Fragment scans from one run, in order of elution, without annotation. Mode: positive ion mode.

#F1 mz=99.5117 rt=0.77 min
78.998 : 100, 96.009 : 92, 97.012 : 89, 88.002 : 81, 87.005 : 74, 96.918 : 29

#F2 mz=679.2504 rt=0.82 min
365.135 : 100, 337.104 : 36, 366.135 : 19, 338.106 : 13, 367.142 : 4, 338.188 : 4, 117.873 : 3, 229.036 : 3, 425.033 : 3, 149.061 : 3, 343.152 : 3, 306.794 : 3, 374.011 : 2, 276.057 : 2, 375.057 : 2, 363.953 : 2, 366.198 : 2, 164.080 : 2, 369.213 : 2, 411.157 : 2, 505.172 : 2, 146.105 : 2, 328.797 : 2, 368.259 : 2, 157.075 : 2, 321.014 : 2, 349.020 : 2, 474.104 : 2

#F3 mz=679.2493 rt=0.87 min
365.136 : 100, 337.104 : 70, 366.138 : 23, 338.105 : 22, 365.178 : 7, 155.031 : 6, 340.909 : 5, 366.194 : 4, 367.143 : 4, 283.129 : 4, 130.050 : 4, 334.218 : 4, 338.271 : 4, 470.044 : 4, 369.247 : 4, 452.164 : 4, 243.108 : 4, 365.361 : 4, 258.992 : 4, 516.213 : 4, 225.983 : 4, 338.154 : 4, 401.158 : 4, 317.675 : 4, 501.114 : 4, 501.172 : 4, 183.097 : 4, 254.945 : 4

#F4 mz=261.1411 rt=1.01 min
261.145 : 100, 86.098 : 87, 132.104 : 68, 193.071 : 55, 126.091 : 54, 163.108 : 52, 102.055 : 48, 147.070 : 47, 227.126 : 46, 217.078 : 46, 242.064 : 46, 225.112 : 44, 198.114 : 43, 84.042 : 42, 95.087 : 42, 123.083 : 41, 165.087 : 39, 244.113 : 39, 124.931 : 39, 243.086 : 38, 200.995 : 37, 209.119 : 37, 143.993 : 36, 191.106 : 36, 125.058 : 33, 207.143 : 33, 225.141 : 33, 243.030 : 32

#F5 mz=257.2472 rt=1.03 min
257.244 : 100, 125.038 : 38, 248.083 : 38, 134.041 : 37, 97.061 : 33, 229.120 : 33, 129.055 : 33, 107.088 : 32, 223.133 : 32, 215.020 : 31, 168.143 : 30, 200.086 : 29, 222.118 : 29, 153.129 : 28, 240.102 : 28, 183.103 : 27, 111.082 : 27, 227.981 : 27, 236.087 : 27, 135.113 : 26, 143.034 : 26, 198.061 : 26, 162.096 : 25, 167.108 : 25, 197.994 : 25, 114.090 : 24, 154.940 : 24, 221.086 : 24

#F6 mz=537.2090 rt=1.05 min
337.106 : 100, 338.107 : 34, 225.110 : 24, 365.136 : 19, 291.092 : 14, 223.094 : 12, 139.866 : 11, 285.167 : 11, 227.086 : 10, 423.269 : 10, 205.103 : 10, 306.171 : 10, 238.156 : 9, 379.099 : 9, 456.291 : 9, 222.086 : 9, 305.160 : 9, 231.044 : 8, 160.991 : 8, 221.083 : 8, 308.146 : 8, 185.172 : 8, 333.180 : 8, 393.231 : 8, 196.130 : 8, 227.120 : 8, 340.157 : 8, 349.139 : 7

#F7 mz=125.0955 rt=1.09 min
125.094 : 100, 84.959 : 25, 96.086 : 24, 108.088 : 24, 93.032 : 24, 83.086 : 20, 107.083 : 20, 102.973 : 20, 106.940 : 19, 106.007 : 17, 97.048 : 16, 106.989 : 10, 109.099 : 5

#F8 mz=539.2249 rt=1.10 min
337.105 : 100, 338.106 : 38, 225.106 : 24, 365.135 : 22, 223.091 : 15, 362.192 : 13, 339.110 : 13, 125.113 : 12, 307.250 : 12, 200.230 : 11, 221.080 : 11, 203.069 : 10, 236.059 : 10, 227.088 : 10, 151.072 : 10, 481.321 : 10, 278.958 : 10, 166.085 : 10, 258.040 : 10, 226.114 : 9, 251.126 : 9, 173.152 : 8, 365.211 : 8, 233.079 : 8, 281.143 : 8, 352.083 : 8, 338.184 : 8, 329.197 : 8

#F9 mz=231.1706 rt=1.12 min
86.095 : 100, 215.090 : 66, 231.167 : 62, 135.042 : 55, 153.055 : 52, 171.105 : 52, 213.116 : 52, 143.110 : 51, 212.103 : 50, 137.059 : 49, 212.134 : 48, 164.067 : 45, 201.072 : 45, 139.091 : 43, 223.914 : 43, 177.087 : 42, 155.111 : 41, 203.064 : 41, 167.105 : 41, 170.022 : 40, 196.994 : 39, 134.011 : 38, 149.056 : 38, 213.067 : 38, 215.056 : 38, 173.079 : 36, 139.075 : 33, 126.078 : 31

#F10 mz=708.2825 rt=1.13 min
365.138 : 100, 366.138 : 31, 284.956 : 20, 263.133 : 19, 367.203 : 19, 513.067 : 19, 272.255 : 18, 127.044 : 18, 367.137 : 18, 239.040 : 18, 166.082 : 15, 338.107 : 15, 487.318 : 15, 269.135 : 15, 357.043 : 15, 383.096 : 14, 368.141 : 14, 511.078 : 14, 353.129 : 14, 385.149 : 14, 501.181 : 14, 535.297 : 13, 407.172 : 13, 408.059 : 13, 256.122 : 13, 338.959 : 13, 354.995 : 13, 515.257 : 13

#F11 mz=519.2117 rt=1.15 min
188.070 : 100, 205.095 : 95, 337.105 : 56, 189.077 : 32, 505.190 : 31, 317.049 : 30, 123.081 : 29, 305.142 : 28, 163.073 : 26, 173.079 : 26, 385.160 : 26, 118.069 : 26, 199.092 : 26, 144.084 : 25, 206.095 : 25, 430.526 : 24, 191.247 : 24, 315.137 : 23, 274.059 : 23, 207.063 : 22, 426.506 : 22, 149.057 : 22, 197.050 : 21, 379.106 : 21, 433.103 : 21, 319.002 : 21, 105.031 : 20, 246.068 : 20

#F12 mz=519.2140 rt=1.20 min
205.097 : 100, 188.070 : 81, 365.134 : 49, 337.102 : 43, 189.074 : 31, 188.113 : 28, 338.140 : 27, 197.075 : 25, 232.072 : 25, 166.082 : 24, 435.129 : 23, 206.099 : 23, 207.102 : 21, 330.161 : 21, 366.153 : 21, 170.061 : 20, 363.139 : 19, 147.063 : 18, 338.103 : 18, 147.039 : 18, 502.197 : 18, 234.077 : 17, 377.267 : 17, 373.154 : 17, 498.138 : 16, 304.130 : 16, 333.162 : 16, 517.150 : 16

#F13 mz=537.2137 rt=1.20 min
337.105 : 100, 225.111 : 32, 365.139 : 28, 221.079 : 16, 223.124 : 15, 100.984 : 15, 363.317 : 14, 222.104 : 14, 263.078 : 14, 535.035 : 13, 328.084 : 13, 188.069 : 13, 373.154 : 13, 159.107 : 13, 338.287 : 13, 366.130 : 13, 226.109 : 12, 355.201 : 12, 504.235 : 12, 135.120 : 12, 189.077 : 11, 458.153 : 11, 309.090 : 11, 341.108 : 11, 406.006 : 11, 297.020 : 11, 291.038 : 10, 366.187 : 10

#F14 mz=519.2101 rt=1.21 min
188.069 : 100, 205.096 : 51, 337.103 : 46, 149.059 : 27, 146.059 : 22, 334.091 : 21, 366.126 : 20, 132.085 : 20, 337.140 : 20, 207.115 : 18, 195.165 : 17, 175.088 : 16, 441.283 : 15, 493.110 : 15, 307.104 : 15, 365.191 : 15, 168.040 : 14, 443.051 : 14, 168.997 : 14, 326.164 : 14, 285.080 : 13, 189.068 : 13, 231.038 : 12, 289.148 : 12, 338.114 : 12, 439.210 : 12, 206.103 : 12, 301.100 : 12

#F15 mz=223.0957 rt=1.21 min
200.970 : 100, 193.044 : 64, 169.085 : 57, 187.108 : 54, 195.124 : 54, 166.087 : 53, 177.975 : 51, 165.087 : 47, 101.059 : 45, 207.072 : 43, 89.057 : 42, 187.059 : 42, 189.095 : 41, 147.077 : 39, 83.991 : 36, 137.057 : 35, 177.099 : 35, 186.850 : 29, 182.130 : 17, 173.851 : 10

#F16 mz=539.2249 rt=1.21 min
337.104 : 100, 225.110 : 42, 338.105 : 35, 365.137 : 26, 355.077 : 20, 134.993 : 13, 297.044 : 13, 203.021 : 13, 337.158 : 13, 347.129 : 11, 273.122 : 11, 323.173 : 11, 223.092 : 10, 133.177 : 10, 325.084 : 10, 339.179 : 10, 226.115 : 10, 181.059 : 10, 233.088 : 10, 330.038 : 9, 379.184 : 9, 383.099 : 9, 321.125 : 9, 331.115 : 9, 167.065 : 9, 159.087 : 9, 208.020 : 9, 367.146 : 9

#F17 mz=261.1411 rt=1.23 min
261.140 : 100, 244.120 : 89, 132.102 : 66, 245.069 : 60, 143.111 : 53, 228.128 : 47, 245.105 : 44, 103.048 : 43, 152.112 : 43, 259.114 : 43, 141.103 : 42, 123.076 : 41, 238.042 : 40, 227.052 : 39, 227.096 : 39, 115.949 : 38, 216.115 : 38, 120.990 : 38, 221.059 : 38, 243.080 : 36, 127.082 : 36, 78.936 : 35, 134.036 : 35, 222.036 : 35, 242.176 : 35, 107.047 : 34, 187.086 : 34, 242.065 : 34

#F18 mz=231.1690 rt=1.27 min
175.051 : 100, 177.093 : 89, 184.119 : 85, 194.120 : 81, 195.157 : 77, 126.098 : 76, 106.035 : 74, 212.125 : 73, 176.102 : 71, 114.088 : 70, 209.059 : 70, 215.087 : 67, 196.002 : 65, 105.028 : 61, 197.019 : 61, 153.018 : 60, 160.117 : 60, 231.168 : 60, 99.039 : 55, 159.022 : 48, 215.984 : 48, 173.079 : 46, 145.086 : 45, 214.119 : 38, 206.009 : 22

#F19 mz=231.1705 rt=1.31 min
183.114 : 100, 185.081 : 86, 109.028 : 75, 163.078 : 71, 213.143 : 68, 168.068 : 64, 85.047 : 63, 206.012 : 60, 111.076 : 57, 132.101 : 56, 213.921 : 56, 184.121 : 55, 105.031 : 54, 225.008 : 52, 139.079 : 51, 215.240 : 48, 155.103 : 43, 189.178 : 42, 99.043 : 39, 195.099 : 27, 119.089 : 26

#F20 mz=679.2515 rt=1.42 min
365.136 : 100, 337.106 : 37, 366.141 : 20, 338.108 : 7, 367.146 : 7, 339.112 : 4, 411.250 : 4, 365.204 : 3, 161.061 : 3, 322.791 : 3, 385.083 : 3, 393.054 : 3, 527.133 : 3, 528.567 : 3, 225.930 : 2, 459.972 : 2, 431.723 : 2, 345.154 : 2, 369.080 : 2, 164.075 : 2, 331.115 : 2, 641.023 : 2, 197.083 : 2

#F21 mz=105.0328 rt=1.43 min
105.034 : 100, 105.074 : 46, 104.104 : 44, 105.055 : 44

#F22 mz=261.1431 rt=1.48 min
132.101 : 100, 244.117 : 79, 143.104 : 64, 203.098 : 62, 115.039 : 57, 189.131 : 56, 163.121 : 55, 140.073 : 51, 91.057 : 50, 86.093 : 47, 140.115 : 47, 134.096 : 46, 147.084 : 46, 174.069 : 46, 90.052 : 45, 131.082 : 43, 188.069 : 43, 261.142 : 43, 85.031 : 42, 185.044 : 42, 135.081 : 41, 215.016 : 41, 235.095 : 41, 189.927 : 41, 243.052 : 41, 137.096 : 40, 139.072 : 39, 179.029 : 39

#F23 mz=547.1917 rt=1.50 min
337.105 : 100, 233.077 : 18, 338.108 : 12, 369.158 : 7, 334.164 : 6, 270.078 : 6, 385.152 : 6, 496.125 : 5, 407.052 : 5, 159.094 : 5, 230.063 : 5, 318.083 : 5, 171.079 : 5, 376.178 : 5, 473.226 : 5, 519.144 : 5, 365.140 : 5, 212.134 : 5, 432.979 : 5, 471.295 : 5, 188.069 : 4, 355.201 : 4, 336.300 : 4, 163.078 : 4, 149.063 : 4, 234.091 : 4, 179.000 : 4, 387.082 : 4

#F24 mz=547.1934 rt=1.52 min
337.103 : 100, 338.108 : 19, 233.078 : 12, 339.114 : 11, 337.143 : 7, 247.091 : 6, 150.067 : 6, 311.189 : 6, 357.993 : 6, 235.015 : 5, 532.260 : 5, 509.003 : 5, 378.139 : 5, 230.123 : 5, 383.107 : 5, 324.059 : 5, 365.134 : 5, 174.079 : 5, 225.099 : 5, 283.062 : 5, 454.123 : 4, 504.135 : 4, 301.175 : 4, 200.069 : 4, 260.768 : 4, 117.911 : 4, 345.168 : 4, 474.961 : 4

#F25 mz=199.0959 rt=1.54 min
153.088 : 100, 181.092 : 92, 180.078 : 79, 88.110 : 74, 100.045 : 72, 141.051 : 71, 99.043 : 69, 123.043 : 69, 152.066 : 67, 107.090 : 66, 135.048 : 64, 135.081 : 63, 191.082 : 63, 155.076 : 60, 163.053 : 57, 140.077 : 55, 105.034 : 54, 102.904 : 53, 121.084 : 52, 183.097 : 52, 183.070 : 51, 140.050 : 50, 181.116 : 50, 124.081 : 48, 126.091 : 38, 177.974 : 37, 141.086 : 33, 119.002 : 30

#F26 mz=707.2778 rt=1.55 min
365.134 : 100, 366.135 : 62, 615.068 : 26, 321.018 : 24, 344.120 : 23, 512.206 : 21, 329.052 : 21, 637.102 : 20, 389.185 : 19, 645.094 : 19, 367.144 : 19, 439.085 : 18, 365.198 : 17, 397.162 : 17, 537.101 : 17, 197.119 : 16, 464.205 : 16, 644.009 : 16, 691.308 : 15, 335.309 : 14, 392.068 : 14, 264.724 : 13, 443.042 : 13, 243.098 : 13, 336.891 : 13, 702.243 : 12, 336.344 : 12, 446.803 : 12

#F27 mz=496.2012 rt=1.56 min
337.104 : 100, 185.081 : 33, 338.106 : 17, 167.070 : 9, 295.114 : 9, 236.157 : 8, 168.063 : 8, 209.082 : 8, 251.118 : 8, 282.110 : 8, 319.154 : 8, 295.162 : 7, 335.036 : 7, 339.139 : 7, 153.059 : 7, 204.161 : 7, 347.133 : 7, 339.105 : 7, 128.036 : 7, 260.085 : 7, 267.179 : 7, 311.114 : 7, 106.025 : 6, 229.111 : 6, 181.048 : 6, 227.091 : 6, 290.732 : 6, 223.091 : 6

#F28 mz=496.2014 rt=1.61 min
337.106 : 100, 185.079 : 39, 338.105 : 23, 337.145 : 14, 97.031 : 13, 186.086 : 11, 217.093 : 10, 157.085 : 10, 281.103 : 10, 223.100 : 9, 167.075 : 9, 301.072 : 9, 311.116 : 9, 223.067 : 9, 318.104 : 8, 180.984 : 8, 211.067 : 8, 285.053 : 8, 377.158 : 8, 133.046 : 8, 189.084 : 7, 349.139 : 7, 435.933 : 7, 115.043 : 7, 179.037 : 7, 377.034 : 7, 297.136 : 7, 148.065 : 6

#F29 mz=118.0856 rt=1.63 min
118.086 : 100, 110.066 : 13, 81.067 : 12, 78.943 : 12, 100.075 : 11, 101.000 : 10, 99.039 : 9, 102.057 : 8, 87.046 : 7

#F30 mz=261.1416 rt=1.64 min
132.103 : 100, 203.084 : 100, 251.129 : 88, 148.060 : 85, 75.008 : 84, 95.051 : 84, 130.051 : 83, 119.082 : 82, 181.043 : 82, 242.093 : 82, 244.116 : 82, 167.064 : 80, 180.068 : 79, 86.097 : 78, 129.091 : 78, 161.132 : 78, 123.083 : 76, 224.987 : 75, 191.105 : 71, 200.140 : 71, 221.041 : 71, 245.248 : 71, 189.115 : 70, 245.093 : 70, 180.015 : 68, 209.116 : 67, 220.076 : 67, 143.107 : 63

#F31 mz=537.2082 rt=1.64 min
337.104 : 100, 338.106 : 25, 365.136 : 17, 225.114 : 15, 330.696 : 10, 255.130 : 9, 342.935 : 9, 189.046 : 9, 223.095 : 9, 221.076 : 9, 251.092 : 8, 151.036 : 8, 378.031 : 8, 183.062 : 8, 493.256 : 8, 144.134 : 8, 150.101 : 8, 205.037 : 8, 199.064 : 7, 458.085 : 7, 203.220 : 7, 365.001 : 6, 251.151 : 6, 341.126 : 6, 169.994 : 6, 211.136 : 6, 339.934 : 6, 439.140 : 6

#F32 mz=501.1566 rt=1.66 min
501.159 : 100, 338.103 : 34, 359.052 : 26, 221.024 : 25, 260.162 : 25, 339.102 : 25, 348.067 : 25, 445.075 : 25, 215.024 : 25, 318.115 : 24, 399.126 : 23, 499.185 : 23, 303.018 : 22, 379.207 : 22, 269.125 : 22, 292.131 : 22, 160.991 : 20, 299.199 : 20, 293.171 : 19, 459.132 : 19, 292.172 : 19, 300.152 : 18, 457.137 : 18, 289.095 : 17, 173.197 : 16, 233.085 : 16, 365.138 : 16, 333.046 : 16

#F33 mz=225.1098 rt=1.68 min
225.112 : 100, 95.083 : 43, 123.125 : 32, 176.070 : 32, 182.995 : 23, 125.093 : 23, 207.134 : 23, 147.065 : 22, 174.058 : 22, 200.981 : 21, 93.069 : 20, 131.975 : 20, 164.077 : 20, 209.047 : 20, 155.108 : 19, 127.111 : 18, 108.897 : 18, 151.074 : 16, 203.061 : 16, 130.970 : 15, 149.095 : 15, 191.143 : 14, 215.021 : 14, 148.123 : 13, 161.059 : 13, 165.123 : 11, 209.133 : 10, 96.875 : 9

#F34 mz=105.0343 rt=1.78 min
105.033 : 100, 96.055 : 48

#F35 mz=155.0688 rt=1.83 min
155.068 : 100, 109.064 : 83, 137.060 : 70, 99.091 : 44, 95.061 : 43, 82.075 : 42, 127.078 : 42, 95.085 : 41, 99.047 : 38, 111.047 : 37, 137.096 : 36, 139.107 : 34, 109.097 : 34, 125.000 : 32, 123.030 : 30, 127.035 : 29, 131.973 : 23

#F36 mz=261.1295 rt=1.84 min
261.130 : 100, 149.061 : 17, 198.123 : 17, 155.106 : 16, 207.139 : 15, 179.109 : 15, 211.026 : 14, 130.998 : 14, 243.105 : 13, 125.058 : 13, 245.102 : 13, 243.127 : 12, 234.206 : 12, 157.082 : 12, 168.110 : 12, 123.078 : 11, 171.071 : 11, 144.101 : 11, 145.100 : 11, 176.997 : 10, 207.074 : 10, 209.128 : 10, 185.085 : 9, 227.159 : 9, 153.092 : 9, 242.074 : 9, 243.034 : 9, 159.062 : 8

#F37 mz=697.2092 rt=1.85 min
337.105 : 100, 539.744 : 35, 338.105 : 33, 461.665 : 30, 257.121 : 29, 365.141 : 28, 643.193 : 28, 429.075 : 27, 224.057 : 26, 185.082 : 25, 353.080 : 25, 360.050 : 25, 228.095 : 25, 379.164 : 25, 439.148 : 25, 532.330 : 25, 186.073 : 24, 225.106 : 23, 586.196 : 23, 280.327 : 22, 315.126 : 22, 383.098 : 22, 482.189 : 22, 293.011 : 21, 323.148 : 21, 670.323 : 21, 243.086 : 20, 424.083 : 20

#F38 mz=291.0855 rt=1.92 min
165.058 : 100, 123.043 : 89, 139.039 : 81, 291.082 : 81, 93.021 : 68, 110.031 : 65, 132.096 : 64, 101.055 : 63, 169.049 : 62, 207.064 : 62, 140.040 : 61, 175.116 : 60, 219.103 : 60, 221.130 : 60, 218.037 : 55, 105.045 : 53, 155.204 : 53, 167.108 : 52, 273.072 : 51, 276.119 : 50, 139.020 : 49, 110.068 : 48, 125.064 : 48, 153.070 : 48, 220.146 : 46, 239.061 : 46, 289.104 : 46, 109.067 : 44

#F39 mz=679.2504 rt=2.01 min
365.136 : 100, 337.105 : 60, 366.139 : 26, 338.107 : 11, 149.065 : 6, 367.150 : 6, 233.054 : 4, 325.164 : 4, 263.126 : 4, 250.106 : 4, 156.068 : 4, 364.067 : 4, 341.162 : 4, 228.050 : 4, 387.133 : 4, 366.662 : 4, 201.136 : 4, 226.082 : 3, 225.034 : 3, 253.184 : 3, 282.150 : 3, 218.043 : 3, 338.052 : 3, 341.287 : 3, 257.067 : 3, 439.222 : 3, 436.157 : 3, 164.080 : 3

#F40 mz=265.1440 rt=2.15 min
159.085 : 100, 166.090 : 67, 265.147 : 62, 217.127 : 57, 203.106 : 55, 109.101 : 51, 247.139 : 51, 160.089 : 49, 171.079 : 48, 175.114 : 46, 207.063 : 46, 249.077 : 46, 96.092 : 44, 137.066 : 44, 175.072 : 44, 205.086 : 44, 97.083 : 43, 205.126 : 43, 216.982 : 43, 178.984 : 43, 130.057 : 39, 158.108 : 39, 188.118 : 39, 229.139 : 39, 147.075 : 38, 155.064 : 38, 195.102 : 38, 135.081 : 37

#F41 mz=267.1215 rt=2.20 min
267.121 : 100, 169.119 : 44, 199.112 : 41, 237.047 : 36, 185.088 : 35, 156.088 : 35, 207.106 : 34, 263.078 : 33, 193.085 : 32, 250.113 : 32, 203.089 : 31, 210.075 : 31, 209.118 : 30, 259.793 : 30, 248.129 : 30, 85.101 : 29, 236.096 : 29, 122.055 : 28, 175.025 : 28, 197.072 : 28, 127.071 : 27, 226.094 : 27, 91.127 : 27, 249.075 : 26, 159.122 : 26, 172.006 : 25, 207.140 : 25, 240.154 : 25

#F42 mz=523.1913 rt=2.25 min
337.104 : 100, 338.107 : 24, 209.080 : 17, 195.105 : 15, 267.117 : 13, 251.123 : 8, 279.118 : 7, 339.129 : 7, 147.046 : 7, 253.085 : 7, 350.109 : 6, 306.199 : 6, 427.115 : 6, 347.147 : 6, 97.102 : 6, 213.111 : 6, 269.083 : 6, 149.058 : 5, 367.129 : 5, 163.069 : 5, 250.091 : 5, 503.114 : 5, 121.091 : 5, 211.104 : 5, 361.111 : 5, 211.078 : 5, 400.127 : 5, 185.075 : 5

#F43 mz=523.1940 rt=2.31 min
337.106 : 100, 338.107 : 27, 209.080 : 13, 195.102 : 8, 339.137 : 8, 281.136 : 7, 337.153 : 7, 311.135 : 7, 185.075 : 6, 251.123 : 6, 203.064 : 6, 307.148 : 6, 209.153 : 6, 211.077 : 5, 521.308 : 5, 347.144 : 5, 452.165 : 5, 431.748 : 4, 195.129 : 4, 321.127 : 4, 520.250 : 4, 127.037 : 4, 151.060 : 4, 99.043 : 4, 162.095 : 4, 267.122 : 4, 297.124 : 4, 229.027 : 4

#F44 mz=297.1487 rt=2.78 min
297.146 : 100, 279.139 : 88, 225.093 : 76, 211.077 : 75, 99.045 : 64, 212.077 : 63, 195.078 : 57, 260.168 : 53, 281.141 : 46, 238.094 : 43, 241.090 : 41, 133.069 : 36, 181.083 : 36, 267.088 : 35, 119.084 : 34, 191.184 : 34, 263.146 : 34, 132.051 : 33, 139.070 : 33, 193.088 : 33, 280.139 : 33, 175.080 : 33, 193.069 : 33, 247.129 : 33, 123.076 : 32, 135.037 : 32, 227.969 : 32, 232.094 : 32

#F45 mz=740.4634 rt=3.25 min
740.459 : 100, 133.084 : 22, 723.426 : 22, 409.221 : 21, 317.174 : 20, 413.245 : 19, 177.111 : 19, 409.172 : 18, 341.166 : 18, 399.205 : 17, 451.241 : 16, 515.310 : 16, 178.115 : 15, 407.201 : 15, 425.217 : 15, 181.051 : 15, 393.213 : 15, 147.118 : 14, 105.067 : 14, 213.110 : 14, 307.199 : 14, 168.112 : 14, 556.657 : 14, 107.057 : 14, 201.126 : 14, 223.141 : 14, 473.299 : 14, 263.178 : 13

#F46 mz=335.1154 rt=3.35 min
230.072 : 100, 150.062 : 98, 105.034 : 62, 299.146 : 49, 149.061 : 47, 151.063 : 27, 209.117 : 26, 333.225 : 26, 267.058 : 25, 221.075 : 24, 97.065 : 22, 160.991 : 21, 147.821 : 21, 230.112 : 20, 250.116 : 20, 189.118 : 20, 215.182 : 20, 244.145 : 19, 162.095 : 19, 184.075 : 19, 315.225 : 19, 333.172 : 19, 99.004 : 19, 137.059 : 19, 268.054 : 19, 148.080 : 18, 167.069 : 18, 125.062 : 18

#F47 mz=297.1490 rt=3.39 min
237.088 : 100, 107.050 : 83, 278.185 : 78, 99.041 : 75, 171.081 : 71, 280.201 : 66, 133.065 : 63, 223.082 : 62, 279.145 : 58, 153.095 : 57, 219.078 : 55, 151.038 : 54, 114.094 : 54, 169.090 : 51, 99.083 : 50, 265.139 : 47, 279.195 : 47, 110.067 : 46, 137.099 : 45, 248.074 : 45, 135.086 : 44, 98.076 : 43, 159.085 : 43, 257.242 : 43, 97.063 : 43, 206.073 : 43, 173.097 : 42, 193.125 : 41

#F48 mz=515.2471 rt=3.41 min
191.143 : 100, 305.137 : 57, 151.040 : 48, 233.076 : 47, 192.143 : 33, 307.152 : 31, 515.253 : 28, 137.095 : 28, 209.154 : 27, 210.155 : 22, 306.139 : 21, 169.050 : 20, 133.100 : 19, 337.154 : 19, 479.235 : 19, 513.295 : 19, 183.106 : 18, 337.103 : 16, 474.750 : 15, 304.131 : 15, 373.062 : 15, 314.098 : 15, 270.098 : 15, 176.126 : 15, 512.251 : 15, 481.288 : 14, 163.064 : 14, 269.155 : 14

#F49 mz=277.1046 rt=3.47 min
277.104 : 100, 232.173 : 9, 259.156 : 9, 177.124 : 7, 241.148 : 6, 120.083 : 6, 257.249 : 6, 241.113 : 6, 83.081 : 5, 123.078 : 5, 211.072 : 5, 224.120 : 5, 232.109 : 5, 261.164 : 5, 191.102 : 5, 101.040 : 5, 162.062 : 5, 238.825 : 5, 145.874 : 5, 233.175 : 5, 143.107 : 5, 223.162 : 5, 233.136 : 5, 216.180 : 5, 109.061 : 5, 149.095 : 5, 176.107 : 5, 206.112 : 5

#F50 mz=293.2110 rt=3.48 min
293.214 : 100, 109.099 : 72, 257.194 : 68, 99.044 : 66, 95.084 : 58, 259.156 : 58, 167.142 : 47, 193.121 : 46, 150.079 : 42, 277.150 : 41, 107.086 : 40, 219.149 : 40, 137.096 : 40, 154.078 : 40, 175.146 : 40, 185.118 : 39, 275.109 : 39, 123.114 : 38, 215.156 : 38, 276.194 : 38, 113.058 : 38, 99.078 : 36, 135.118 : 36, 218.111 : 36, 123.079 : 36, 178.997 : 35, 207.052 : 35, 218.161 : 35

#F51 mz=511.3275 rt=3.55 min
133.084 : 100, 89.057 : 97, 337.101 : 84, 511.330 : 79, 241.199 : 74, 305.125 : 71, 509.276 : 69, 103.037 : 65, 181.050 : 64, 221.138 : 63, 491.243 : 51, 511.322 : 50, 373.300 : 49, 111.082 : 48, 339.171 : 48, 492.258 : 48, 167.101 : 47, 191.074 : 46, 472.275 : 45, 494.304 : 45, 127.039 : 43, 121.049 : 43, 125.098 : 43, 503.300 : 43, 233.115 : 42, 209.153 : 42, 199.151 : 41, 269.174 : 41

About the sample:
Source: Homo sapiens
Instrument: maXis
Preparation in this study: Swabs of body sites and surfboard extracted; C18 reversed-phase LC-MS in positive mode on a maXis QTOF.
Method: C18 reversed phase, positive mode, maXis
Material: skin swab: Head
Study: Surferbiome Ireland
